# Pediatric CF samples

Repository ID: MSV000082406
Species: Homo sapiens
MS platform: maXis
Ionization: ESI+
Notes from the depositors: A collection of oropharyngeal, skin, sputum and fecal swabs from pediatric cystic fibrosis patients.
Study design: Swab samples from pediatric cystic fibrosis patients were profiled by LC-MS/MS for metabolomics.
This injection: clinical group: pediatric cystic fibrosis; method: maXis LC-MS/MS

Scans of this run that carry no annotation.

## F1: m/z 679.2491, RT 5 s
m/e | Abundance
----- | -----
337.1039 | 639
338.1060 | 53
365.1346 | 999
366.1353 | 236
367.1414 | 42

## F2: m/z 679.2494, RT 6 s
m/e | Abundance
----- | -----
337.1038 | 583
338.1114 | 102
365.1349 | 999
366.1382 | 180
367.1406 | 34

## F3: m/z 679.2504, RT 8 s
m/e | Abundance
----- | -----
337.1019 | 494
338.1036 | 109
365.1349 | 999
366.1392 | 306
367.1409 | 40

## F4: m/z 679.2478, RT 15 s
m/e | Abundance
----- | -----
166.9503 | 34
203.0533 | 134
219.0271 | 49
276.9559 | 38
279.0377 | 46
335.0035 | 39
335.0919 | 44
337.1026 | 600
338.1079 | 50
340.9699 | 64
365.1057 | 738
365.1321 | 999
366.1371 | 174
367.1089 | 53
381.0780 | 579
382.0789 | 69
383.0821 | 58
499.1009 | 36

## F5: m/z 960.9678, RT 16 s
m/e | Abundance
----- | -----
112.8946 | 93
203.0537 | 113
219.0247 | 271
365.1031 | 999
366.1075 | 70
381.0787 | 981
383.0779 | 65
501.1474 | 49
617.0620 | 133
705.1959 | 58

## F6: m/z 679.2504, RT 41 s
m/e | Abundance
----- | -----
337.1042 | 377
338.1029 | 82
339.1091 | 31
365.1349 | 999
366.1388 | 245

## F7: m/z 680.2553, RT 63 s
m/e | Abundance
----- | -----
337.1038 | 513
338.1069 | 100
365.1354 | 999
366.1381 | 212
367.1424 | 63

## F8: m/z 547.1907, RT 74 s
m/e | Abundance
----- | -----
233.0769 | 180
234.0931 | 35
243.0974 | 31
337.1030 | 999
338.1076 | 310
340.1082 | 30
355.0053 | 32
386.8483 | 35
458.8721 | 37

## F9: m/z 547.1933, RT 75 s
m/e | Abundance
----- | -----
133.0172 | 31
186.0796 | 71
233.0846 | 118
234.0777 | 43
255.1496 | 40
264.9212 | 48
300.9045 | 31
306.9825 | 39
337.1042 | 999
338.1049 | 170
339.1180 | 49
340.1182 | 39
349.2411 | 31
357.1835 | 43
365.1400 | 32
366.8676 | 32
367.4227 | 48
371.0757 | 69
384.9438 | 34
409.0252 | 32
417.0856 | 51
443.0832 | 32
458.7749 | 46
462.8765 | 31
463.0117 | 30
469.0482 | 37

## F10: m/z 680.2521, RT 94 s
m/e | Abundance
----- | -----
337.1033 | 566
338.1037 | 40
339.1110 | 56
365.1358 | 999
366.1377 | 232
367.1434 | 50

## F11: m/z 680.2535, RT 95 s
m/e | Abundance
----- | -----
337.1023 | 438
338.1069 | 136
339.1096 | 38
365.1356 | 999
366.1404 | 209
367.1435 | 41

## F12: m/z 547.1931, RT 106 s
m/e | Abundance
----- | -----
105.0337 | 52
110.0237 | 40
164.9240 | 47
181.1131 | 49
199.0378 | 36
233.0759 | 149
261.1099 | 36
274.8843 | 34
296.8134 | 51
337.1036 | 999
338.1075 | 113
364.0957 | 40
365.1314 | 66
366.8828 | 36
366.9206 | 38
379.9763 | 39
389.0602 | 34
402.9215 | 53
403.9763 | 46
404.8079 | 35
469.9633 | 31
492.9177 | 31
498.9434 | 32
501.0595 | 31
508.7445 | 34
531.1683 | 47

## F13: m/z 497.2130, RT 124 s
m/e | Abundance
----- | -----
136.9215 | 64
154.9421 | 71
182.9061 | 66
196.0783 | 95
217.0265 | 61
224.8931 | 69
242.0858 | 65
269.9359 | 93
283.0195 | 67
310.0526 | 72
333.2468 | 61
337.1033 | 999
338.1087 | 134
338.1707 | 51
340.8437 | 60
344.9224 | 101
349.1583 | 80
356.1393 | 67
369.0790 | 84
385.9362 | 71
387.9475 | 73
402.9562 | 52
439.3368 | 76
451.0301 | 94
457.0071 | 67
482.1508 | 64

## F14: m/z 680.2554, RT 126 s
m/e | Abundance
----- | -----
243.0934 | 42
337.1030 | 371
338.1063 | 174
365.1364 | 999
366.1387 | 217
367.1351 | 70

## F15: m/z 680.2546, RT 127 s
m/e | Abundance
----- | -----
337.1027 | 481
338.1109 | 94
365.1359 | 999
366.1363 | 285
367.1438 | 39

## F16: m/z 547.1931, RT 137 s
m/e | Abundance
----- | -----
149.0511 | 65
183.1071 | 46
199.0667 | 36
233.0788 | 129
273.0198 | 38
292.8308 | 45
319.0317 | 54
334.1821 | 39
337.1013 | 999
337.1841 | 37
338.1117 | 177
339.0667 | 37
339.1082 | 154
344.8766 | 32
347.1219 | 36
351.0188 | 61
352.8427 | 35
375.9939 | 33
383.9630 | 39
399.0648 | 36
445.9890 | 53
475.8515 | 35
477.8831 | 45

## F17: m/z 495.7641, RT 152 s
m/e | Abundance
----- | -----
127.0871 | 235
227.0344 | 68
243.0223 | 40
273.0251 | 53
282.0205 | 39
312.7945 | 53
321.2004 | 45
332.9571 | 50
337.1009 | 999
338.1044 | 114
339.1173 | 54
341.9449 | 44
345.0829 | 48
348.1412 | 42
357.2298 | 47
365.1414 | 49
391.0219 | 62
395.4791 | 100
416.9659 | 47
418.4990 | 50
418.7132 | 59
437.3017 | 44
449.0526 | 45
451.2752 | 56
451.4958 | 63
453.3081 | 58
453.9252 | 68
495.7583 | 53

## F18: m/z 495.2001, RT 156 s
m/e | Abundance
----- | -----
147.0098 | 106
161.0425 | 63
185.1130 | 101
221.1019 | 66
229.0595 | 56
267.0570 | 53
273.0302 | 66
280.9255 | 70
282.1208 | 56
291.0329 | 58
328.0234 | 77
332.2155 | 76
337.1060 | 999
338.1121 | 196
348.9146 | 83
349.0225 | 97
355.9610 | 55
359.0194 | 65
391.9531 | 51
401.0876 | 85
401.9724 | 96
431.9217 | 84
433.0350 | 63
434.9694 | 99
436.9589 | 57
438.8223 | 54
450.2567 | 71

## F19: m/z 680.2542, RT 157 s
m/e | Abundance
----- | -----
337.1035 | 442
338.1063 | 106
365.1348 | 999
366.1378 | 246

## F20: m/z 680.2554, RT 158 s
m/e | Abundance
----- | -----
337.1028 | 553
338.1096 | 80
365.1357 | 999
366.1380 | 337
367.1402 | 36

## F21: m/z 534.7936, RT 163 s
m/e | Abundance
----- | -----
126.0515 | 241
127.0886 | 777
128.0932 | 108
149.0580 | 96
155.0804 | 749
223.1005 | 132
224.1357 | 114
245.1271 | 91
252.1308 | 462
283.1823 | 121
312.1787 | 95
312.6795 | 188
337.1059 | 999
337.2290 | 91
360.7019 | 298
361.2063 | 201
380.2347 | 134
409.2298 | 331
415.7414 | 90
420.9851 | 90
429.1788 | 101
457.7526 | 215
457.9222 | 92
458.2612 | 328
477.2804 | 137
517.0522 | 95
526.2872 | 211
534.7944 | 114

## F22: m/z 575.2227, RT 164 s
m/e | Abundance
----- | -----
181.1163 | 72
190.0432 | 79
200.0198 | 73
233.0757 | 246
243.0881 | 67
257.9800 | 83
261.1066 | 495
265.1361 | 85
291.1411 | 94
298.0097 | 80
299.1168 | 80
313.0977 | 64
320.8460 | 74
337.1014 | 730
338.1046 | 78
342.9795 | 79
348.8467 | 67
356.9697 | 82
365.0253 | 82
365.1348 | 999
366.1401 | 260
378.1372 | 113
390.9173 | 94
431.2258 | 79
457.0483 | 83
472.7954 | 67
501.1677 | 70
544.2147 | 84

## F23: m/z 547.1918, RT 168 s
m/e | Abundance
----- | -----
233.0802 | 101
238.9570 | 35
251.0429 | 35
337.0595 | 41
337.1030 | 999
338.1054 | 221
339.0967 | 46
365.1396 | 41
430.0469 | 32

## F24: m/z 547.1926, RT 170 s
m/e | Abundance
----- | -----
223.0443 | 32
233.0762 | 139
234.0853 | 46
243.0546 | 33
246.1154 | 31
305.1012 | 31
337.1032 | 999
337.1641 | 30
338.1088 | 248
389.0723 | 33
407.9915 | 32

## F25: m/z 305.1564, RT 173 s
m/e | Abundance
----- | -----
82.9801 | 67
105.0660 | 90
109.0227 | 88
113.0068 | 106
116.9645 | 67
137.0603 | 123
139.0400 | 88
147.0167 | 103
157.0197 | 114
169.0382 | 67
175.0245 | 85
179.0560 | 64
181.0341 | 84
184.0290 | 74
189.9363 | 71
193.0175 | 66
211.0589 | 60
217.0700 | 76
217.2663 | 67
223.0754 | 78
239.0548 | 68
240.0786 | 103
249.9241 | 74
257.0590 | 100
275.1486 | 83
291.1091 | 61
303.1955 | 60
305.1554 | 999

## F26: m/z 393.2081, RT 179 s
m/e | Abundance
----- | -----
97.0978 | 84
141.0434 | 68
149.0202 | 73
149.0570 | 66
150.0345 | 85
150.0991 | 75
151.0808 | 109
153.0966 | 60
161.0523 | 69
164.0774 | 98
167.0711 | 204
181.0313 | 84
197.0681 | 66
210.0657 | 84
216.0116 | 88
217.0776 | 96
219.1213 | 81
227.0780 | 61
230.9975 | 75
245.0316 | 77
294.0208 | 62
296.9386 | 93
300.7973 | 131
308.9769 | 64
325.1199 | 82
369.1080 | 64
374.0574 | 62
393.2088 | 999

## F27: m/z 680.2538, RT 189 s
m/e | Abundance
----- | -----
337.1040 | 456
338.1043 | 79
365.1351 | 999
366.1378 | 211
367.1398 | 35

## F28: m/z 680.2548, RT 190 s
m/e | Abundance
----- | -----
337.1041 | 494
338.1059 | 99
365.1343 | 999
366.1379 | 197
367.1406 | 46

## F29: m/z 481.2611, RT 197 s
m/e | Abundance
----- | -----
129.0401 | 29
166.0943 | 36
181.0471 | 37
185.9385 | 33
199.0946 | 37
201.0686 | 32
215.0211 | 38
234.0985 | 33
250.0130 | 30
251.0978 | 37
277.0734 | 37
279.1165 | 25
285.9064 | 31
305.1219 | 27
306.8663 | 24
316.1073 | 34
335.2213 | 35
337.1053 | 263
350.6512 | 45
360.8277 | 31
392.0909 | 31
407.1521 | 32
407.1883 | 28
439.3179 | 29
451.1616 | 26
456.9763 | 33
479.2514 | 49
481.2639 | 999

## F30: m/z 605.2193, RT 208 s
m/e | Abundance
----- | -----
163.0730 | 42
209.0845 | 28
235.1318 | 26
249.1112 | 110
250.1173 | 88
251.1264 | 49
261.1110 | 27
265.0632 | 37
265.1497 | 25
267.1546 | 68
269.0019 | 29
291.1195 | 91
291.2058 | 31
293.1342 | 27
295.1477 | 67
316.9619 | 28
337.0995 | 66
365.1351 | 196
366.1392 | 69
384.0968 | 31
387.1558 | 36
389.0388 | 36
413.2791 | 27
415.1446 | 28
509.0359 | 27
542.8243 | 27
590.2001 | 40
605.2238 | 999

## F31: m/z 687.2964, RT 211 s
m/e | Abundance
----- | -----
118.0666 | 74
133.0624 | 261
136.0744 | 999
207.1135 | 102
233.0854 | 89
248.0905 | 401
249.1610 | 697
250.1597 | 192
251.1027 | 74
251.1654 | 110
276.9572 | 70
277.1532 | 996
278.1552 | 203
279.0941 | 250
280.0920 | 107
365.1361 | 93
392.1758 | 141
393.1298 | 78
394.1188 | 74
411.1520 | 280
412.1325 | 74
441.2210 | 90
524.2393 | 68
555.2405 | 171
556.2452 | 139
594.4821 | 89
677.9039 | 75
687.2990 | 304

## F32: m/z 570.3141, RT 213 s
m/e | Abundance
----- | -----
119.0457 | 101
128.0809 | 110
149.0601 | 122
160.1157 | 132
189.0889 | 117
219.1014 | 131
242.2105 | 96
249.1108 | 641
249.1664 | 104
255.1155 | 98
255.1347 | 107
281.1319 | 112
314.0570 | 107
333.0563 | 99
337.1102 | 264
362.0961 | 139
363.1439 | 136
365.1279 | 152
366.0370 | 111
381.0754 | 101
383.0130 | 127
387.2394 | 147
391.0319 | 107
421.0031 | 122
427.0167 | 111
523.3732 | 147
567.1921 | 101
570.3185 | 999

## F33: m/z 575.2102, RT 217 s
m/e | Abundance
----- | -----
129.1038 | 45
137.1015 | 47
177.0928 | 57
209.1524 | 80
227.1648 | 132
249.1107 | 126
256.0220 | 45
261.0008 | 45
261.1099 | 169
266.0662 | 46
267.1573 | 87
285.0906 | 54
287.0568 | 63
301.1441 | 48
329.1290 | 66
337.1040 | 390
338.0988 | 88
343.0656 | 51
344.1315 | 62
365.0690 | 46
365.1359 | 311
366.1386 | 93
397.1164 | 70
425.0721 | 48
451.1681 | 52
480.0064 | 47
529.9760 | 49
575.2095 | 999

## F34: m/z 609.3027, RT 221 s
m/e | Abundance
----- | -----
123.0467 | 39
165.0904 | 73
175.1578 | 51
189.1222 | 56
218.0986 | 49
239.1107 | 44
249.1145 | 39
251.1209 | 40
265.1377 | 53
267.1555 | 999
268.1589 | 48
283.1725 | 47
293.1360 | 233
294.1731 | 43
296.1474 | 57
313.1033 | 38
329.0979 | 42
337.0995 | 231
337.1484 | 68
338.1089 | 101
355.1527 | 39
365.1337 | 416
366.1408 | 108
377.1369 | 40
421.0353 | 47
433.5054 | 42
450.1438 | 41
567.2910 | 62

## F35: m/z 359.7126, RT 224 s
m/e | Abundance
----- | -----
89.0583 | 65
105.0347 | 463
106.0339 | 51
114.0360 | 33
125.0600 | 33
131.0490 | 33
131.0676 | 38
163.0749 | 999
164.0748 | 74
166.0110 | 37
167.1120 | 36
215.0201 | 85
216.1328 | 36
218.0962 | 36
238.0373 | 45
241.0768 | 48
244.9975 | 43
251.0795 | 35
257.0510 | 31
277.0935 | 34
286.0652 | 35
294.1151 | 34
317.1028 | 39
341.1474 | 34

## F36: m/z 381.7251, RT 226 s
m/e | Abundance
----- | -----
89.0597 | 893
131.0729 | 400
133.0859 | 996
149.0565 | 999
177.1088 | 761
178.1142 | 324
183.1066 | 318
185.0294 | 311
185.0777 | 394
187.0589 | 371
196.0184 | 374
197.0099 | 506
207.0309 | 331
215.0235 | 658
216.0463 | 384
218.1041 | 414
240.0780 | 384
249.0526 | 410
253.0523 | 470
253.9774 | 314
283.1707 | 751
319.1693 | 357
331.1945 | 500
343.1327 | 328
346.1133 | 321
355.1008 | 424
357.0901 | 351
359.1895 | 755

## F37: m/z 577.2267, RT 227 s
m/e | Abundance
----- | -----
149.0670 | 67
166.0918 | 41
207.0440 | 47
207.1367 | 55
216.1144 | 45
235.1425 | 43
261.1097 | 250
262.1200 | 45
263.1203 | 98
265.1399 | 926
266.1422 | 167
267.1560 | 62
292.1899 | 44
311.1430 | 61
319.1033 | 48
322.9064 | 43
337.1043 | 994
338.1080 | 234
343.0751 | 56
349.1057 | 42
365.1377 | 495
366.1380 | 130
385.7714 | 44
394.1329 | 45
431.1659 | 53
445.1835 | 59
575.2090 | 75
577.2239 | 999

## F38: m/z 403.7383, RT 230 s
m/e | Abundance
----- | -----
89.0585 | 717
99.0481 | 151
133.0655 | 183
133.0863 | 999
153.0531 | 202
164.0811 | 215
177.1100 | 179
203.0545 | 161
218.0789 | 160
231.1071 | 183
233.0678 | 246
242.0884 | 263
246.9071 | 155
249.0855 | 152
272.1495 | 453
280.1137 | 148
283.1425 | 172
291.1142 | 204
307.0968 | 151
315.0837 | 290
315.1428 | 237
330.1037 | 298
337.0988 | 250
357.1254 | 157
368.1219 | 149
368.6980 | 159
383.1530 | 224
384.1523 | 160

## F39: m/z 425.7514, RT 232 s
m/e | Abundance
----- | -----
89.0602 | 455
105.0342 | 331
133.0288 | 213
133.0846 | 999
164.9250 | 203
167.0758 | 255
171.0773 | 215
177.1138 | 362
180.9905 | 337
183.0616 | 323
188.1002 | 310
192.0803 | 199
193.0842 | 219
195.1022 | 406
209.0854 | 228
215.0180 | 312
221.0850 | 205
221.1360 | 428
255.0521 | 205
262.1180 | 331
267.1134 | 302
275.1086 | 261
283.1743 | 219
290.0425 | 283
305.9804 | 199
371.0776 | 228
403.2119 | 252
424.2490 | 261

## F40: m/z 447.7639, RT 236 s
m/e | Abundance
----- | -----
89.0595 | 352
133.0830 | 367
155.0365 | 168
177.1088 | 501
191.1413 | 147
200.1805 | 149
209.1142 | 163
221.1377 | 184
227.0583 | 247
233.1141 | 195
247.0868 | 164
259.0891 | 883
261.1064 | 396
262.1097 | 150
263.0759 | 483
263.1308 | 358
268.0961 | 999
269.0956 | 240
283.1747 | 175
284.1428 | 171
285.1558 | 149
307.1015 | 206
309.0958 | 199
399.0043 | 146
409.0617 | 160
415.1491 | 229
425.7245 | 198
445.2292 | 318

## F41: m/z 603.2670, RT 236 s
m/e | Abundance
----- | -----
227.0594 | 121
245.0686 | 275
246.0735 | 41
263.0789 | 694
264.0826 | 50
281.0894 | 48
337.1071 | 30
365.1321 | 65
415.1620 | 999
416.1672 | 165
417.1675 | 51
433.1722 | 98

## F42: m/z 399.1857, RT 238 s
m/e | Abundance
----- | -----
107.0501 | 84
121.0440 | 77
156.0560 | 78
159.0794 | 78
175.1224 | 74
177.0067 | 140
178.0394 | 75
185.0629 | 75
191.0722 | 195
193.0666 | 160
202.0903 | 77
211.0933 | 494
215.0224 | 90
229.0922 | 999
230.0960 | 228
231.0867 | 93
240.0752 | 82
245.0719 | 90
247.1022 | 729
248.1038 | 222
249.0954 | 155
263.0791 | 156
289.0948 | 85
295.1286 | 88
327.0818 | 74
353.1788 | 82
381.1840 | 143
399.1875 | 181

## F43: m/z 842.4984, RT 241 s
m/e | Abundance
----- | -----
199.1794 | 56
227.1735 | 192
243.1096 | 160
296.1977 | 63
339.1627 | 58
356.1872 | 120
372.1748 | 80
389.2017 | 141
390.2034 | 59
452.2535 | 61
454.2997 | 195
468.2034 | 78
469.2057 | 69
469.2723 | 73
471.3343 | 61
485.2328 | 82
486.2184 | 67
503.2432 | 210
565.3457 | 87
582.3599 | 108
599.2975 | 77
616.3318 | 126
694.3784 | 73
711.4011 | 138
712.3956 | 124
825.4714 | 128
826.4818 | 85
842.4980 | 999

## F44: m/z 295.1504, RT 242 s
m/e | Abundance
----- | -----
97.0297 | 79
105.0329 | 72
105.0603 | 54
111.0437 | 65
120.1150 | 68
139.1023 | 63
143.0831 | 54
147.0745 | 69
149.0595 | 68
160.9905 | 159
161.9953 | 64
165.0918 | 72
165.9943 | 110
166.9972 | 62
179.0005 | 362
179.0245 | 79
197.0094 | 395
197.0582 | 57
199.0479 | 90
200.0438 | 120
202.0159 | 169
215.0210 | 999
220.0221 | 57
229.0455 | 80
233.0668 | 62
247.0886 | 63
252.9962 | 64
255.0054 | 58

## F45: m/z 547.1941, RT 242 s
m/e | Abundance
----- | -----
181.0507 | 41
233.0779 | 123
337.1036 | 999
338.1070 | 212

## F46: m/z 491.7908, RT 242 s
m/e | Abundance
----- | -----
89.0606 | 90
133.0646 | 94
133.0860 | 220
177.1102 | 97
181.0521 | 283
191.1053 | 96
224.0540 | 122
233.0789 | 550
251.0719 | 122
267.0528 | 325
269.0893 | 129
275.0636 | 98
279.0702 | 999
279.1199 | 161
279.1533 | 93
280.0711 | 305
280.1616 | 108
281.0691 | 156
281.1359 | 294
281.1710 | 163
283.0818 | 86
283.1515 | 136
285.0220 | 129
285.0631 | 394
303.0318 | 563
319.1031 | 127
388.1112 | 146
459.1373 | 213

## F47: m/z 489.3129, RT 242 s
m/e | Abundance
----- | -----
133.0874 | 43
149.0586 | 63
177.1122 | 52
181.0489 | 153
185.0821 | 34
225.0598 | 95
233.0771 | 300
234.0843 | 47
251.0766 | 99
252.0749 | 35
269.0856 | 135
270.0858 | 38
279.0700 | 999
279.1167 | 51
279.1584 | 59
280.0712 | 186
281.0676 | 102
281.1330 | 156
282.1400 | 35
283.0812 | 37
295.0990 | 52
296.0716 | 34
313.0596 | 34
316.0504 | 31
388.1059 | 75
443.1505 | 83

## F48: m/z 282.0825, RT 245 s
m/e | Abundance
----- | -----
105.0326 | 647
106.0380 | 134
123.0846 | 124
145.0128 | 162
149.0592 | 600
160.9915 | 241
161.0952 | 107
163.0721 | 107
179.0010 | 138
180.0026 | 99
182.0385 | 130
187.1229 | 96
196.9512 | 104
197.0099 | 464
199.0423 | 112
200.0438 | 565
201.0434 | 177
205.1223 | 99
208.0558 | 118
215.0224 | 999
216.0244 | 167
226.0606 | 211
227.0597 | 250
230.0623 | 125
233.0316 | 153
238.1407 | 108
252.0808 | 104
267.0544 | 135

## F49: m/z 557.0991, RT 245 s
m/e | Abundance
----- | -----
133.0861 | 43
177.1089 | 49
181.0455 | 33
215.0212 | 61
233.0762 | 59
249.0408 | 94
267.0527 | 302
285.0638 | 341
336.0206 | 50
347.0090 | 492
347.1505 | 40
347.1766 | 53
348.0186 | 52
349.1528 | 35
349.1904 | 41
365.0206 | 999
366.0245 | 113
367.0166 | 93

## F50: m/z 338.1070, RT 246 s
m/e | Abundance
----- | -----
105.0339 | 587
106.0380 | 80
137.0124 | 65
145.0146 | 99
149.0584 | 132
160.9895 | 284
162.9993 | 58
163.0282 | 186
164.0294 | 79
164.9827 | 80
178.9970 | 179
180.0058 | 68
181.0406 | 165
197.0120 | 279
198.0125 | 98
199.0461 | 106
207.0509 | 54
215.0212 | 999
216.0245 | 288
217.0301 | 60
219.0213 | 92
230.0730 | 69
233.0336 | 105
250.0474 | 90
267.0540 | 167
268.0591 | 63
269.0902 | 84
285.0621 | 205

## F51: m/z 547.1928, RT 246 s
m/e | Abundance
----- | -----
233.0768 | 113
337.1031 | 999
338.1071 | 177
